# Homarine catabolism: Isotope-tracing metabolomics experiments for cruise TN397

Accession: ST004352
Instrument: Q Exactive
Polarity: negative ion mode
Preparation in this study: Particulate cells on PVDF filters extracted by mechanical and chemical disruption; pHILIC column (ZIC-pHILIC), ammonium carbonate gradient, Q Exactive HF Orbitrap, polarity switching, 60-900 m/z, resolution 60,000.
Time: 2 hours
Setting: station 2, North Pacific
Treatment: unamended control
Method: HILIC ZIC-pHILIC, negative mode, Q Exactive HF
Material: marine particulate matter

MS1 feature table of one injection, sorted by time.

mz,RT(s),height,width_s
96.9590,613,9.3e4,25
202.0729,613,4.8e4,8
99.0187,614,8.9e4,5
165.0774,614,5.3e4,9
116.0009,615,4.5e4,49
123.9482,616,1.8e5,24
327.1199,617,1.9e5,12
76.9868,618,1.5e5,7
694.0022,618,4.4e4,18
108.9186,619,1.6e5,35
99.0187,619,7.2e4,7
695.3335,619,5.8e4,14
92.9268,620,4.7e5,7
499.6565,620,4.1e4,25
498.3245,621,4.1e4,13
106.9216,622,1.8e5,27
245.1141,622,7.0e4,12
352.9890,623,5.3e4,31
154.9930,623,5.1e4,11
492.4866,623,4.2e4,24
108.9008,623,4.2e4,33
123.9482,625,2.3e5,11
167.0202,626,1.2e5,12
838.6716,627,6.1e4,11
491.4884,627,5.8e4,18
696.6641,628,5.3e4,15
434.4908,628,5.3e4,15
837.3397,628,5.3e4,24
694.6675,628,4.8e4,22
125.9453,629,2.5e5,37
127.0502,629,9.7e4,11
99.0187,629,9.1e4,7
134.0349,630,1.7e5,8
838.0058,630,7.2e4,14
544.4914,630,4.3e4,29
356.9830,631,1.9e5,40
466.9836,631,7.8e4,29
146.9660,631,5.2e4,16
142.0499,631,5.1e4,7
329.4829,632,1.8e5,33
327.4857,632,1.0e5,15
840.0027,632,6.1e4,12
599.4915,632,4.8e4,11
302.9808,632,4.5e4,11
458.9957,632,4.2e4,11
697.3300,632,4.1e4,13
197.9726,633,4.8e5,41
160.0608,633,2.7e5,10
328.4843,633,2.1e5,19
330.4813,633,1.6e5,29
623.9962,633,9.2e4,13
435.4893,633,7.6e4,15
517.9897,633,7.2e4,20
595.4974,633,5.9e4,17
695.9985,633,4.5e4,28
498.9911,633,4.3e4,24
693.3359,633,4.2e4,21
303.9797,634,2.4e5,29
108.9186,634,2.2e5,22
106.9216,634,1.9e5,20
250.9763,634,1.8e5,43
246.9822,634,1.8e5,33
277.0929,634,1.6e5,12
463.9877,634,1.1e5,22
199.9697,634,1.1e5,45
461.9911,634,1.0e5,16
489.4912,634,9.3e4,10
598.4930,634,7.1e4,21
252.9734,634,6.8e4,29
622.9979,634,6.8e4,16
625.9931,634,4.9e4,11
332.4785,634,4.5e4,19
438.4847,634,4.4e4,21
184.0067,635,2.1e5,127
464.9863,635,1.7e5,36
345.1303,635,1.4e5,11
91.9655,635,1.3e5,46
127.9423,635,1.1e5,39
382.4861,635,8.6e4,16
110.9157,635,8.3e4,39
596.4959,635,8.0e4,14
488.4925,635,7.5e4,13
836.0084,635,7.1e4,20
490.4896,635,6.7e4,26
543.4931,635,6.4e4,16
594.4990,635,6.0e4,13
730.0026,635,4.4e4,20
110.9249,636,4.8e5,21
163.0616,636,4.4e5,4
147.0667,636,4.3e5,4
107.0240,636,3.8e5,4
159.0668,636,3.8e5,4
135.0666,636,3.4e5,4
175.0617,636,3.1e5,4
108.0192,636,3.0e5,4
172.0276,636,2.5e5,4
146.8658,636,2.5e5,9
189.0776,636,2.5e5,5
186.0779,636,2.4e5,4
119.0240,636,2.3e5,4
144.8687,636,2.2e5,21
172.0620,636,2.2e5,4
144.0558,636,2.2e5,4
179.0563,636,2.1e5,4
146.0714,636,1.9e5,4
202.0729,636,1.9e5,4
160.0508,636,1.8e5,4
162.0665,636,1.8e5,4
108.0556,636,1.8e5,4
161.0460,636,1.7e5,4
149.0459,636,1.7e5,4
99.0188,636,1.7e5,6
133.0397,636,1.7e5,4
198.0780,636,1.7e5,4
200.0936,636,1.7e5,6
116.0243,636,1.6e5,7
173.0824,636,1.6e5,4
84.0191,636,1.6e5,4
190.0727,636,1.4e5,7
80.0242,636,1.4e5,8
146.0351,636,1.3e5,5
177.0775,636,1.3e5,4
117.0193,636,1.3e5,6
305.9769,636,1.2e5,33
173.0461,636,1.2e5,5
166.0614,636,1.2e5,7
178.0615,636,1.2e5,7
158.0463,636,1.2e5,6
187.0617,636,1.2e5,4
184.0621,636,1.1e5,5
164.0456,636,1.1e5,5
138.0298,636,1.1e5,5
515.9926,636,1.1e5,24
151.0616,636,1.1e5,6
216.0888,636,1.1e5,4
213.0889,636,1.1e5,4
411.9832,636,1.0e5,29
94.0035,636,1.0e5,3
139.0503,636,1.0e5,5
225.0890,636,9.9e4,6
104.0243,636,9.7e4,6
158.0351,636,9.7e4,7
162.0778,636,9.5e4,4
161.0823,636,9.4e4,4
185.0826,636,8.8e4,8
174.0247,636,8.4e4,6
201.0776,636,8.3e4,5
169.0512,636,8.2e4,7
158.0714,636,8.1e4,7
410.9848,636,7.9e4,10
137.0458,636,7.8e4,8
128.8996,636,7.8e4,23
183.0670,636,7.8e4,4
186.0433,636,7.6e4,12
191.0561,636,7.2e4,8
195.0438,636,7.1e4,8
126.0298,636,7.0e4,4
203.0557,636,7.0e4,11
85.0031,636,6.9e4,6
228.0886,636,6.6e4,3
110.0236,636,6.5e4,4
210.0781,636,6.4e4,5
513.9956,636,6.3e4,16
148.8628,636,6.1e4,17
624.9949,636,6.0e4,15
151.0503,636,5.9e4,7
150.0299,636,5.4e4,25
785.0023,636,4.8e4,16
514.9939,636,4.6e4,9
286.9119,636,4.4e4,5
567.9970,636,4.2e4,16
301.9826,637,3.1e5,33
299.9856,637,1.4e5,33
407.9891,637,1.4e5,32
331.4800,637,9.8e4,18
357.9814,637,8.6e4,27
358.9802,637,8.3e4,23
383.4845,637,7.6e4,34
569.9941,637,5.3e4,14
568.9959,637,5.0e4,12
519.9869,637,5.0e4,12
695.3335,637,5.0e4,13
732.0005,637,4.5e4,12
542.4944,637,4.4e4,26
144.9690,638,3.6e5,47
384.4833,638,8.8e4,7
621.9988,638,7.5e4,17
436.4877,638,7.3e4,17
597.4949,638,6.6e4,19
408.9873,638,6.5e4,21
353.9876,638,6.5e4,13
381.4875,638,5.5e4,15
385.4819,638,4.6e4,14
516.6580,638,4.6e4,9
677.9971,638,4.1e4,9
110.9249,639,3.5e5,5
123.9482,639,3.1e5,14
462.9896,639,2.4e5,26
460.9926,639,1.9e5,21
354.9859,639,1.7e5,33
409.9861,639,1.5e5,27
355.9844,639,1.4e5,32
437.4864,639,8.6e4,14
307.1037,639,4.2e4,29
545.4902,639,4.0e4,18
305.0880,639,1.0e5,14
570.9927,639,5.5e4,12
694.0021,639,4.0e4,9
130.0863,640,5.3e4,10
112.9220,643,3.4e5,43
94.9239,645,4.1e5,24
126.9025,645,1.0e5,9
191.0191,645,4.6e4,10
110.9249,646,4.4e5,7
118.0499,646,2.4e5,9
79.9561,646,9.3e4,6
111.9257,646,8.5e4,15
100.9699,646,5.5e4,38
134.8826,648,1.5e5,10
330.9193,648,8.9e4,4
108.9364,648,6.1e4,10
189.0876,648,5.5e4,6
155.9103,649,4.3e5,5
157.9074,649,3.6e5,5
92.9588,649,2.8e5,11
217.9298,649,2.1e5,5
219.9268,649,1.4e5,5
79.9561,649,1.2e5,7
286.9120,649,1.1e5,17
94.9560,649,1.0e5,7
136.8907,649,9.8e4,11
312.9086,649,6.1e4,5
183.0517,649,5.3e4,12
210.9313,650,5.0e5,10
134.8936,650,2.8e5,8
132.8668,650,2.6e5,11
134.8641,650,1.6e5,11
209.9338,650,1.1e5,10
136.8620,650,7.6e4,11
96.9182,650,7.3e4,15
330.0613,650,7.2e4,12
181.9655,650,7.1e4,7
97.0183,650,5.3e4,25
211.9309,650,4.6e4,12
125.0057,650,4.4e4,7
61.0175,651,4.4e5,11
253.0929,651,2.5e5,11
169.8332,651,2.5e5,9
167.8359,651,1.9e5,12
171.8308,651,1.2e5,8
74.9607,651,5.6e4,20
73.0157,651,4.3e4,9
288.1201,652,5.2e4,9
170.8326,652,4.2e4,9
173.8279,652,4.1e4,6
181.0711,652,3.0e5,9
204.0508,652,5.7e4,9
96.9590,653,1.1e5,17
183.0670,653,5.1e4,34
188.0932,653,4.5e4,5
150.0664,654,1.6e5,14
164.0821,654,5.0e4,12
225.0889,654,4.7e4,8
115.0502,654,4.5e4,12
210.0783,654,4.5e4,12
110.0236,654,4.0e4,11
346.8719,655,7.4e4,47
99.0188,656,2.1e5,10
84.0079,656,1.6e5,17
134.8936,656,1.1e5,14
100.0029,656,6.9e4,58
158.0464,656,6.6e4,24
122.0349,658,2.1e5,15
228.0696,658,4.4e4,6
157.0113,658,4.3e4,16
61.9959,659,4.3e5,17
167.0569,659,8.3e4,12
92.0324,659,6.0e4,24
211.9119,659,5.1e4,16
168.0493,659,4.4e4,19
239.1062,659,4.3e4,36
76.9688,660,5.0e5,14
321.0495,661,1.2e5,12
61.0360,661,9.1e4,17
348.8695,661,6.1e4,29
135.9699,661,4.9e4,18
169.0975,661,4.4e4,7
99.0188,662,1.8e5,9
154.0613,662,1.5e5,11
165.0398,662,1.1e5,16
123.9010,662,7.9e4,33
61.0271,662,7.8e4,23
214.0801,662,7.6e4,51
145.0133,662,5.3e4,13
232.9245,663,7.5e4,20
294.0224,663,5.6e4,10
91.0389,663,4.2e4,19
116.0342,663,4.0e4,16
95.9749,664,2.5e5,16
134.9809,664,6.9e4,12
148.9610,664,5.6e4,21
171.1384,665,6.0e4,33
133.9841,665,5.4e4,10
215.0325,667,6.9e4,42
117.0183,668,7.2e4,35
204.0886,668,4.1e4,16
61.1149,669,1.6e5,10
286.1064,669,5.4e4,11
174.0665,669,4.6e4,26
85.0283,670,3.3e5,15
138.0663,670,1.6e5,6
116.0060,670,4.7e4,9
61.2216,670,4.0e4,8
122.0349,671,3.1e5,7
280.1040,671,1.6e5,8
110.0430,671,1.0e5,16
72.9919,671,8.9e4,66
166.0615,671,6.0e4,10
104.0243,671,5.7e4,11
146.0544,671,4.5e4,10
148.0620,671,4.4e4,8
61.0174,672,3.9e5,5
237.0614,672,7.5e4,15
158.0716,672,5.5e4,18
228.0888,672,4.6e4,16
61.9960,673,4.6e5,8
191.0559,673,8.8e4,10
289.0543,673,8.4e4,10
446.1167,673,7.4e4,6
143.0342,673,4.7e4,8
312.1303,674,1.7e5,12
535.1520,674,1.4e5,6
123.0189,674,9.7e4,23
289.0418,675,1.2e5,10
441.0374,675,1.2e5,7
115.0290,675,4.8e4,5
331.1149,676,3.5e5,10
287.1251,676,7.9e4,10
61.0368,677,5.9e4,5
203.0933,677,4.8e4,8
135.9701,677,4.3e4,6
81.0446,678,3.2e5,42
195.0505,678,2.9e5,10
175.0618,678,1.9e5,13
61.0360,678,9.0e4,18
216.0889,678,7.3e4,10
164.0822,678,6.3e4,25
156.0559,678,4.8e4,28
116.0342,678,4.2e4,11
151.0617,678,4.2e4,17
132.0194,678,4.0e4,12
173.0449,679,2.7e5,9
143.1068,679,1.5e5,70
129.0547,679,7.9e4,37
110.0236,679,7.0e4,12
88.0392,679,4.8e5,9
241.0118,680,4.1e4,7
131.0452,681,3.9e5,9
61.1149,681,1.6e5,8
127.0503,681,1.4e5,12
128.0342,681,8.2e4,41
199.1700,681,5.3e4,16
143.0704,681,4.0e4,9
183.0671,683,4.9e4,10
174.0777,683,4.4e4,28
61.0175,684,2.8e5,13
123.0553,686,3.0e5,67
138.0317,686,2.0e5,6
243.0987,686,1.8e5,13
173.0825,686,1.0e5,23
160.0619,686,7.6e4,29
118.0499,686,7.2e4,10
143.0343,686,5.8e4,9
157.0113,686,4.9e4,9
135.9700,686,4.4e4,13
115.0390,687,2.1e5,14
140.9646,687,6.3e4,40
205.1593,688,6.4e4,50
132.9833,689,1.6e5,44
161.0451,689,1.3e5,18
100.9845,689,1.2e5,158
187.0617,689,9.1e4,39
61.0025,689,8.6e4,10
201.0777,689,5.9e4,24
174.0665,689,5.8e4,12
215.0094,689,4.9e4,19
122.0349,690,2.9e5,31
150.0664,690,2.6e5,14
124.0506,690,2.6e5,121
189.0776,690,1.5e5,14
165.0774,690,8.8e4,63
146.0351,690,7.7e4,47
104.0243,690,7.5e4,24
150.0300,690,6.6e4,24
204.0886,690,5.9e4,6
134.9809,690,5.7e4,17
94.0399,690,5.5e4,10
133.9842,690,4.8e4,14
178.0614,690,4.1e4,7
66.0085,691,2.3e5,12
